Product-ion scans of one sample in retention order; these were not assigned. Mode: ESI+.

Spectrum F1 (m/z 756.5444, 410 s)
256.136 6
274.150 5
302.144 5
320.152 14
472.273 9
584.397 15
585.403 7
644.418 5
696.521 9
756.549 100

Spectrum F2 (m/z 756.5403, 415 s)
256.138 6
274.146 6
472.267 12
532.291 6
584.397 12
585.396 8
644.421 9
696.523 8
697.530 6
756.544 100

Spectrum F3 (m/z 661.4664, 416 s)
225.073 5
489.329 4
549.348 8
550.342 6
601.447 7
658.511 14
659.510 5
661.469 100

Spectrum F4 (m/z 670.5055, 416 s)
316.118 2
334.128 6
428.237 3
446.254 12
558.381 22
559.384 9
670.509 100

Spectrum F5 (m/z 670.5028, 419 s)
334.127 6
446.252 15
447.261 3
558.376 18
559.379 6
670.505 100

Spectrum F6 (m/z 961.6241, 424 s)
285.112 8
331.111 9
349.128 29
367.143 15
898.649 9
901.600 11
957.648 8
958.659 74
959.664 54
961.625 100

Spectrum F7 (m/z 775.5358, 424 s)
551.273 6
607.338 4
663.412 15
664.413 11
665.422 4
719.480 4
773.544 5
775.532 100

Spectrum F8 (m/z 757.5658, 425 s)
319.122 3
403.257 4
431.250 11
432.238 11
515.381 14
516.381 5
533.334 3
645.446 11
646.444 6
757.570 100

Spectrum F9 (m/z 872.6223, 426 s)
288.164 6
323.113 18
362.162 11
700.474 10
703.447 8
812.613 16
813.610 7
815.565 10
870.613 36
872.624 100

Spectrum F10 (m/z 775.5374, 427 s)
267.086 15
551.284 6
605.397 4
663.414 17
664.415 9
717.529 4
775.533 100

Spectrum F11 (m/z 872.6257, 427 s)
259.098 11
305.102 16
323.112 26
700.477 9
703.437 11
812.599 15
813.602 11
815.567 12
870.608 23
872.622 100

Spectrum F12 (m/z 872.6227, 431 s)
259.096 16
277.110 14
287.093 14
305.105 17
323.111 38
362.161 13
812.602 10
815.566 18
870.612 18
872.622 100

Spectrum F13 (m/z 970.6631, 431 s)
326.177 5
354.165 6
372.179 5
400.177 7
418.184 16
798.509 5
850.607 5
910.640 14
911.647 8
970.660 100

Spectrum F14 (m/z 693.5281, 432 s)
411.269 12
465.253 7
578.375 5
689.504 6
690.497 22
691.496 11
693.526 100

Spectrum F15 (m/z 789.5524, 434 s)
279.084 6
505.275 6
565.297 9
674.464 10
675.462 6
677.421 11
678.436 8
786.585 41
787.585 23
789.548 100

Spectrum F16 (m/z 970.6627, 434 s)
326.175 4
351.105 8
354.174 5
372.176 9
400.176 5
418.184 9
798.513 6
910.640 13
911.645 10
970.658 100

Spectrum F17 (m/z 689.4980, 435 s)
465.241 12
466.258 4
577.369 19
578.373 8
579.378 5
686.446 4
687.531 4
689.495 100

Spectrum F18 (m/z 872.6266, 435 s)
259.095 11
277.102 10
287.091 13
305.106 15
323.111 21
812.602 11
813.606 10
815.565 14
870.606 32
872.622 100

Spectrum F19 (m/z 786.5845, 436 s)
279.085 46
297.095 16
505.274 16
617.401 39
674.457 24
675.463 13
677.422 34
729.528 38
784.570 25
786.587 100

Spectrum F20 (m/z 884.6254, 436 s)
300.156 7
328.157 5
374.160 14
712.475 6
713.482 6
773.505 4
775.532 8
824.602 13
825.607 7
884.620 100

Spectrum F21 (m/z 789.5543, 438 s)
279.085 9
297.096 3
505.274 5
617.399 10
677.419 5
729.526 10
730.528 5
786.584 9
787.586 7
789.549 100

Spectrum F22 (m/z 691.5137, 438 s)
465.246 3
467.263 5
577.373 6
579.385 16
580.388 5
581.385 3
689.493 29
691.510 100

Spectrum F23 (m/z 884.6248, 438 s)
328.158 5
374.159 13
375.166 4
600.348 6
712.477 10
713.478 4
772.497 4
824.600 16
825.599 8
884.621 100

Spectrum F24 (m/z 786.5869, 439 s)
279.085 50
297.097 25
353.156 12
505.277 26
617.400 44
674.454 20
677.423 28
729.526 47
784.570 18
786.581 100

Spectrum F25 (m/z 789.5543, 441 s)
279.086 13
505.275 5
617.400 10
618.404 4
677.423 5
729.527 9
730.531 6
786.581 9
787.583 5
789.549 100

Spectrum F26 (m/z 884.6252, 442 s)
328.153 5
374.158 11
600.347 4
712.471 8
713.475 4
772.494 5
775.532 7
824.599 11
825.603 6
884.621 100

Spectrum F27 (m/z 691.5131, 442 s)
353.124 2
447.229 3
465.247 5
467.256 4
577.371 17
578.373 4
579.384 13
580.383 5
689.495 59
691.510 100

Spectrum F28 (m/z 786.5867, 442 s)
261.079 23
279.086 87
297.096 45
505.273 24
617.398 53
674.458 20
677.421 24
729.525 60
784.564 47
786.581 100

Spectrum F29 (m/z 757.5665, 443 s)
195.001 4
431.249 8
432.236 9
433.243 6
515.377 15
516.378 7
533.310 4
645.439 12
646.435 4
757.569 100

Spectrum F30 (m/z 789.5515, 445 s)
233.082 7
261.075 6
279.086 22
297.095 14
617.400 7
677.428 5
729.525 8
730.532 6
786.578 5
789.548 100

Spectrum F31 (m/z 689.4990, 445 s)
465.245 15
577.369 14
578.373 9
579.384 4
689.495 100

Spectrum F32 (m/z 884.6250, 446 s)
302.173 6
374.162 7
663.405 7
712.471 10
772.493 10
773.512 6
775.534 15
824.602 13
825.603 7
884.622 100

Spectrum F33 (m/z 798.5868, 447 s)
462.205 3
574.339 12
575.331 4
686.459 18
687.459 8
795.605 4
796.599 5
798.583 100

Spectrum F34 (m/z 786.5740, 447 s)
233.077 20
251.093 18
261.079 15
279.086 100
297.096 36
505.278 19
617.393 26
677.422 12
729.524 32
786.573 28

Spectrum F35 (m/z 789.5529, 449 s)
251.090 8
279.086 24
297.096 10
505.273 6
617.400 12
729.527 7
730.533 5
786.050 5
786.564 6
789.550 100

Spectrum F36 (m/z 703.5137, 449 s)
367.137 2
461.250 2
479.257 12
480.272 2
481.266 1
591.383 17
592.388 7
593.386 1
701.559 1
703.510 100

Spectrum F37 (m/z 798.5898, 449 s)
444.207 2
462.206 3
556.327 2
574.331 14
575.336 6
686.457 26
687.457 8
688.461 3
795.601 2
798.582 100

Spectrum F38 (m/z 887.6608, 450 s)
302.171 2
374.160 3
663.407 4
664.411 4
775.526 17
776.532 6
824.590 5
884.623 23
885.632 22
887.654 100

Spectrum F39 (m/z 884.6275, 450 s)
328.150 12
374.157 17
551.277 14
663.407 22
775.536 56
776.523 13
824.591 9
884.620 100

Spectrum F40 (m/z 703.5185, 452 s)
367.132 1
461.249 1
479.259 7
480.262 2
591.385 16
592.388 6
593.388 1
703.512 100

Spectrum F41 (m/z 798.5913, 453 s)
462.203 3
574.333 10
575.336 5
686.457 23
687.458 8
688.470 2
798.582 100

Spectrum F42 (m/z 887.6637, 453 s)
645.397 3
663.401 10
664.401 5
712.466 3
775.530 20
776.535 11
777.535 3
884.613 10
885.638 9
887.656 100

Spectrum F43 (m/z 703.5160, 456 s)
367.133 1
479.260 7
480.260 1
591.384 16
592.388 6
593.397 2
701.525 3
703.511 100

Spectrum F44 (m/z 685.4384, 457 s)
685.434 100

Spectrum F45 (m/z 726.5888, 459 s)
685.430 100
686.435 51
687.435 11

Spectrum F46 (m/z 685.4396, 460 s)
685.433 100

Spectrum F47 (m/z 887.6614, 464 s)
551.276 4
645.386 3
663.401 9
664.413 3
775.527 20
776.536 11
777.540 4
885.645 10
887.654 100

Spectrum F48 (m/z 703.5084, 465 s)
479.254 10
551.315 5
591.381 17
592.382 6
607.384 5
701.398 8
703.508 100

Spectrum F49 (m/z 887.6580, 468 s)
533.267 2
551.278 2
645.395 2
663.401 8
664.404 4
775.527 15
776.529 8
777.543 2
885.645 16
887.651 100

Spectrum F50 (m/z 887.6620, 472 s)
551.280 4
644.464 3
645.399 3
663.401 8
664.412 3
773.533 3
775.523 15
776.527 7
885.649 24
887.652 100

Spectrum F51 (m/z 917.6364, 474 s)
351.099 4
745.476 6
802.538 6
805.489 7
857.606 6
858.605 6
914.662 25
915.662 25
917.625 100

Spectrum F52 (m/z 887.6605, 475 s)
391.280 4
645.397 4
663.403 8
664.416 3
775.526 28
776.541 11
885.642 20
887.651 100

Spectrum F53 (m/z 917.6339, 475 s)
351.104 6
745.481 10
802.536 6
805.500 8
806.509 6
857.610 13
858.608 7
914.662 24
915.666 14
917.626 100

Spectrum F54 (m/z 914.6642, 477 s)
261.104 18
305.104 24
351.104 42
633.349 19
745.482 36
805.510 33
857.609 44
858.608 35
912.658 23
914.662 100

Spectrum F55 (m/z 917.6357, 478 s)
305.101 6
351.105 10
745.481 7
746.483 7
805.500 6
857.601 13
858.609 10
914.663 14
915.664 13
917.625 100

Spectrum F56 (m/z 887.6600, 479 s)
533.275 8
663.400 6
773.499 4
775.529 12
776.530 13
885.645 13
887.650 100

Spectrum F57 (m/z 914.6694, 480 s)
305.097 64
333.094 51
351.105 80
391.278 39
745.483 90
802.543 34
857.607 100
858.609 50
912.652 45
914.667 98

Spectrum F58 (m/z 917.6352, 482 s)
305.101 8
333.095 9
351.104 14
633.355 7
745.484 10
805.502 7
857.599 20
858.611 9
915.663 9
917.625 100

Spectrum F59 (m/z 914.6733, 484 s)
305.101 25
315.087 27
333.093 46
351.105 100
745.477 48
801.542 21
857.602 52
858.599 24
912.672 23
914.660 64

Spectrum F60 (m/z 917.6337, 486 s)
293.172 7
305.101 13
333.095 8
351.104 11
745.475 11
746.489 7
805.496 8
857.606 14
914.657 10
917.625 100

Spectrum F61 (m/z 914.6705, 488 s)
259.090 44
287.090 71
305.100 48
333.098 72
351.103 99
745.478 39
857.601 100
858.608 43
911.667 61
914.666 80

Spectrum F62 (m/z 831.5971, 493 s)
607.341 7
608.339 2
663.394 2
719.465 22
720.465 9
721.468 2
831.591 100

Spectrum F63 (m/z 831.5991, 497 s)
495.210 2
533.260 2
607.334 8
608.346 3
645.390 2
719.464 20
720.467 10
721.469 3
775.515 2
831.589 100

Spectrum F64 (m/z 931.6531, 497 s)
305.100 21
323.110 30
759.489 8
760.514 10
871.615 9
872.625 8
927.669 21
928.681 71
929.682 47
931.641 100

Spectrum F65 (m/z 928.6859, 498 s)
305.099 19
323.110 32
756.533 11
814.539 15
868.654 17
869.667 11
871.621 11
925.686 24
926.665 76
928.678 100

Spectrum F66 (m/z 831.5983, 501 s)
267.082 1
285.091 2
477.202 2
533.260 2
589.326 1
607.343 5
719.459 16
720.465 5
721.472 2
831.588 100

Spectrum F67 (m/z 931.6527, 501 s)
305.098 20
323.110 13
759.494 9
868.656 10
871.613 14
872.625 10
927.681 8
928.676 45
929.684 44
931.641 100

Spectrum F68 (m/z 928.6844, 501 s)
277.100 10
305.098 33
323.109 29
362.151 13
868.664 12
869.656 8
871.625 13
925.683 16
926.666 37
928.673 100

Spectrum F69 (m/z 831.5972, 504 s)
533.259 2
589.333 2
607.339 7
608.342 2
645.386 2
664.396 2
719.467 18
720.471 7
721.472 3
831.589 100

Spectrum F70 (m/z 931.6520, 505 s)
259.095 5
305.100 13
323.109 21
324.111 6
759.489 8
871.622 12
872.625 7
928.673 27
929.682 17
931.640 100

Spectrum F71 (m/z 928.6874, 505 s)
259.095 17
277.107 13
287.088 20
305.100 36
323.110 43
756.534 13
759.501 13
871.623 25
926.663 28
928.677 100

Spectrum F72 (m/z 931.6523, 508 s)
259.095 7
277.105 8
287.091 7
305.099 17
323.110 25
871.624 14
927.667 7
928.673 33
929.686 25
931.639 100

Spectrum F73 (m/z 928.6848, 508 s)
259.094 18
277.107 14
287.091 18
305.100 26
323.111 41
699.470 12
868.661 10
871.626 22
926.661 30
928.674 100

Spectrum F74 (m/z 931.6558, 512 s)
259.097 8
277.105 11
305.099 22
323.108 24
324.116 9
872.623 12
927.673 12
928.677 49
929.682 46
931.645 100

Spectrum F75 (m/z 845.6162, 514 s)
235.093 6
279.088 5
562.329 5
621.353 6
730.517 11
733.478 19
734.486 6
842.641 39
843.646 28
845.606 100

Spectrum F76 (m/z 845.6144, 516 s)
279.083 6
561.332 6
618.401 5
621.353 9
730.516 8
733.480 16
734.489 5
842.640 35
843.644 27
845.605 100

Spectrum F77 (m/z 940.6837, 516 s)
302.175 7
328.153 4
374.158 16
656.409 5
768.541 8
828.546 6
829.568 5
880.652 11
881.667 8
940.677 100

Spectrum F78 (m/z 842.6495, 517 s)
561.329 9
618.393 11
621.358 8
673.457 13
730.513 24
731.519 8
733.484 21
785.588 12
840.623 14
842.639 100

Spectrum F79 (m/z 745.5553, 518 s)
409.181 11
521.307 12
522.298 6
549.466 6
633.423 21
634.433 10
743.484 6
745.553 100

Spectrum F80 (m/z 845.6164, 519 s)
279.083 6
297.094 5
561.334 6
673.461 8
733.477 10
734.490 4
785.585 9
842.643 16
843.648 10
845.608 100

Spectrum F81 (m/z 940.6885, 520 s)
302.175 5
374.159 17
375.163 6
656.405 5
768.532 8
769.535 7
828.558 10
880.656 15
881.661 7
940.679 100

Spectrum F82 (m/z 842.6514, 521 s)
279.085 55
297.094 24
561.338 30
618.391 19
673.460 61
730.524 25
733.480 58
785.583 61
840.628 22
842.641 100

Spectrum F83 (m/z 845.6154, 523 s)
279.085 11
297.093 5
561.332 7
673.460 10
733.482 6
734.488 5
785.585 10
842.641 11
843.641 7
845.607 100

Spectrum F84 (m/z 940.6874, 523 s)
302.171 6
374.159 18
375.168 4
656.408 6
768.532 9
769.534 5
828.557 6
880.655 8
881.664 6
940.678 100

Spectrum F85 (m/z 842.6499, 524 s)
279.086 81
297.095 29
561.335 38
621.359 15
673.460 61
730.516 17
733.481 45
785.583 50
840.625 24
842.642 100

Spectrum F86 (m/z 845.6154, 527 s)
279.085 13
561.332 5
673.460 13
733.479 6
734.491 5
785.582 9
786.586 5
842.641 11
843.645 8
845.606 100

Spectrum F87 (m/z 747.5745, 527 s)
505.310 3
521.306 5
523.316 7
524.327 3
633.426 7
634.434 3
635.448 14
636.445 6
745.551 19
747.567 100

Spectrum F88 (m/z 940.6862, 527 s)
302.169 5
374.156 8
501.315 5
656.402 7
768.534 11
828.561 7
829.568 4
880.663 14
881.656 7
940.675 100

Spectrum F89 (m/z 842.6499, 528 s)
279.084 65
297.095 36
561.335 39
621.359 19
673.457 68
730.514 30
733.484 43
785.584 65
840.627 22
842.642 100

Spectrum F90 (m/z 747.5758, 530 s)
195.003 5
521.298 7
523.314 5
524.319 4
633.425 10
635.447 20
636.447 7
745.546 37
747.569 100

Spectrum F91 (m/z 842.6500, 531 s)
235.091 19
261.073 23
279.084 100
297.094 64
561.336 30
673.461 82
733.483 39
785.589 71
840.629 20
842.644 47

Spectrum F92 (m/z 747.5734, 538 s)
409.186 4
521.302 8
522.308 4
523.318 7
633.429 10
634.438 4
635.447 21
636.451 8
745.554 37
747.569 100

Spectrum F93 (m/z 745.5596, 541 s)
409.181 6
459.303 5
521.304 35
522.295 6
633.435 25
634.430 8
745.553 100

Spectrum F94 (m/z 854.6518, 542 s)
500.258 4
518.268 6
630.392 13
631.392 6
742.519 26
743.521 8
744.526 6
854.642 100

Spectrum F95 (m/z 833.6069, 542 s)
830.613 4
831.094 4
831.603 4
833.599 100

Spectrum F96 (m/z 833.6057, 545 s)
830.606 4
833.602 100

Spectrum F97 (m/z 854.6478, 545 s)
518.263 3
630.390 17
631.401 3
742.517 22
743.524 11
744.518 4
854.638 100

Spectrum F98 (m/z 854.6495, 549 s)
518.275 5
612.390 4
630.392 14
631.389 3
742.522 18
743.520 11
854.642 100

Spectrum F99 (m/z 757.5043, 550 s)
194.998 24
346.143 12
423.190 17
475.240 12
489.354 15
517.304 17
535.322 52
586.340 14
647.443 100
648.449 21

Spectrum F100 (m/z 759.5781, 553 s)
405.187 1
423.196 4
489.361 1
517.312 1
535.319 9
536.324 3
647.445 17
648.447 7
649.455 2
759.571 100

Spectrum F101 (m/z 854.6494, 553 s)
518.269 8
612.395 3
630.395 10
631.394 5
632.403 3
742.519 23
743.523 13
854.644 100

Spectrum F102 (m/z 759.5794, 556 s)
405.185 1
423.198 3
517.312 2
518.311 1
535.321 9
536.323 3
647.446 15
648.449 7
649.449 2
759.571 100

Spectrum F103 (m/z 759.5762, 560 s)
279.023 1
423.195 3
517.307 1
535.320 9
536.321 3
537.332 1
647.447 17
648.449 7
649.450 2
759.570 100

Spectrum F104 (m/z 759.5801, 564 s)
405.184 1
423.198 2
424.196 1
517.305 2
535.319 10
536.324 3
647.445 16
648.447 6
649.450 1
759.572 100

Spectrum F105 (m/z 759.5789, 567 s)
279.021 2
423.189 4
489.359 2
505.341 2
535.319 10
536.323 4
647.448 16
648.455 8
649.441 2
759.572 100

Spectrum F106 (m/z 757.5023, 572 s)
195.002 56
346.139 58
458.266 34
489.353 76
505.350 44
535.320 60
563.502 37
630.371 40
647.448 100
757.491 47

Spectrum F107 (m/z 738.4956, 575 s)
367.283 17
467.370 100
468.375 37
483.367 24
577.516 20
597.477 17
599.502 23
697.473 26
735.476 25
736.484 24

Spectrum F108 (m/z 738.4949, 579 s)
311.222 11
367.281 20
395.312 12
438.372 13
467.370 100
468.373 34
483.363 24
484.368 10
590.380 13
597.471 11

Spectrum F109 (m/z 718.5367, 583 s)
265.254 6
282.277 5
308.293 6
549.482 12
550.491 4
575.501 58
576.506 20
577.515 100
578.521 36
579.527 10

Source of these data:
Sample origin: Pseudomonas
MS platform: Bruker micrOTOF-QII
Study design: LC-MS/MS profiling of 256 different Pseudomonas strains to survey their metabolites. Each run is a separate strain, so the design has no replicated comparison groups.
Preparation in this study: LC-MS/MS on a Bruker micrOTOF-QII; data converted to mzXML after lockmass calibration.
Method: Bruker micrOTOF-QII LC-MS/MS
Dataset: Large Pseudomonas v2
MassIVE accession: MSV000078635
